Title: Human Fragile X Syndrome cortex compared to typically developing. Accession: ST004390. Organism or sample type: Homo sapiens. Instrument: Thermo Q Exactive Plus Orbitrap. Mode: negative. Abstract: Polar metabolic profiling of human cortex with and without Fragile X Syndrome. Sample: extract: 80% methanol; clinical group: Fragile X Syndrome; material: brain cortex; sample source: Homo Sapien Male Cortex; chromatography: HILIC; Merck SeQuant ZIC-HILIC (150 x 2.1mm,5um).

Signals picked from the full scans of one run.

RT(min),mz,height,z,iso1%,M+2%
2.84,127.050,4.3e4,-,-,-
2.84,188.986,3.7e4,-,-,-
2.87,102.055,3.4e5,-,-,-
2.87,727.707,6.5e4,-,-,-
2.87,132.048,5.3e4,-,-,-
2.87,182.988,4.8e4,-,-,-
2.87,723.023,4.5e4,-,-,-
2.87,79.782,4.0e4,-,-,-
2.89,101.060,1.5e5,-,-,-
2.89,719.032,1.4e5,-,-,-
2.89,100.945,3.5e4,-,-,-
2.89,79.745,3.4e4,-,-,-
2.92,98.948,1.1e5,-,-,-
2.92,734.914,3.2e4,-,-,-
2.94,115.075,2.3e5,-,-,-
2.94,727.037,5.4e4,3,96,-
2.96,91.029,2.1e5,-,-,-
2.96,131.035,1.9e5,-,-,-
2.96,130.040,1.8e5,-,-,-
2.96,147.067,1.3e5,-,-,-
2.96,189.077,7.3e4,-,-,-
2.96,213.089,6.5e4,-,-,-
2.96,99.019,6.3e4,-,-,-
2.96,172.062,6.2e4,-,-,-
2.96,177.077,6.2e4,-,-,-
2.96,108.055,5.1e4,-,-,-
2.96,225.089,4.7e4,-,-,-
2.96,183.067,4.6e4,-,-,-
2.96,161.082,4.2e4,-,-,-
2.96,216.089,4.0e4,-,-,-
2.96,97.039,3.9e4,-,-,-
2.96,165.077,3.9e4,-,-,-
2.96,79.782,3.8e4,-,-,-
2.96,156.056,3.8e4,-,-,-
2.99,103.557,3.8e4,-,-,-
2.99,276.001,5.6e4,-,-,-
3.01,158.081,5.5e4,-,-,-
3.01,149.060,3.2e4,-,-,-
3.04,178.050,1.5e5,-,-,-
3.04,621.545,1.1e5,2,41,-
3.04,621.796,1.1e5,1,12,-
3.04,621.295,8.7e4,1,25,-
3.04,133.086,4.7e4,-,-,-
3.04,614.287,4.6e4,2,115,-
3.04,614.538,4.6e4,2,51,-
3.06,128.034,3.5e5,-,-,-
3.06,102.055,3.0e5,-,-,-
3.06,122.032,4.1e4,-,-,-
3.06,829.064,3.4e4,-,-,-
3.08,148.043,1.0e5,-,-,-
3.08,156.996,6.2e4,-,-,-
3.11,188.035,3.4e5,1,12,-
3.11,192.049,9.9e4,-,-,-
3.11,162.902,4.0e4,-,-,-
3.13,144.044,2.5e5,-,-,-
3.13,191.057,1.8e5,-,-,-
3.13,275.104,6.0e4,1,19,-
3.16,203.001,6.6e4,-,-,-
3.18,183.067,4.0e4,-,-,-
3.18,247.076,3.9e4,-,-,-
3.18,227.104,3.5e4,-,-,-
3.20,170.081,9.9e4,-,-,-
3.20,218.049,4.1e4,-,-,-
3.20,814.726,3.4e4,-,-,-
3.23,102.055,3.1e5,-,-,-
3.23,201.124,2.1e5,-,-,-
3.23,176.038,1.9e5,1,16,-
3.23,610.792,9.9e4,1,24,-
3.23,126.091,3.7e4,-,-,-
3.25,91.029,2.9e5,-,-,-
3.25,121.051,2.4e5,-,-,-
3.25,131.035,2.2e5,-,-,-
3.25,90.008,2.2e5,-,-,-
3.25,105.045,2.1e5,-,-,-
3.25,92.024,2.0e5,-,-,-
3.25,134.035,2.0e5,-,-,-
3.25,118.040,1.9e5,-,-,-
3.25,136.051,1.8e5,-,-,-
3.25,82.028,1.8e5,-,-,-
3.25,159.066,1.7e5,-,-,-
3.25,163.061,1.7e5,-,-,-
3.25,150.066,1.7e5,-,-,-
3.25,123.055,1.4e5,-,-,-
3.25,147.067,1.4e5,-,-,-
3.25,122.035,1.2e5,-,-,-
3.25,124.050,1.2e5,-,-,-
3.25,611.043,1.1e5,2,46,-
3.25,162.066,1.1e5,-,-,-
3.25,81.044,1.0e5,-,-,-
3.25,108.019,1.0e5,-,-,-
3.25,189.077,9.3e4,-,-,-
3.25,110.035,9.2e4,-,-,-
3.25,114.018,8.8e4,-,-,-
3.25,173.046,8.5e4,-,-,-
3.25,95.024,7.8e4,-,-,-
3.25,125.034,7.7e4,-,-,-
3.25,187.062,7.5e4,-,-,-
3.25,202.073,6.7e4,-,-,-
3.25,265.120,6.6e4,-,-,-
3.25,146.027,6.5e4,-,-,-
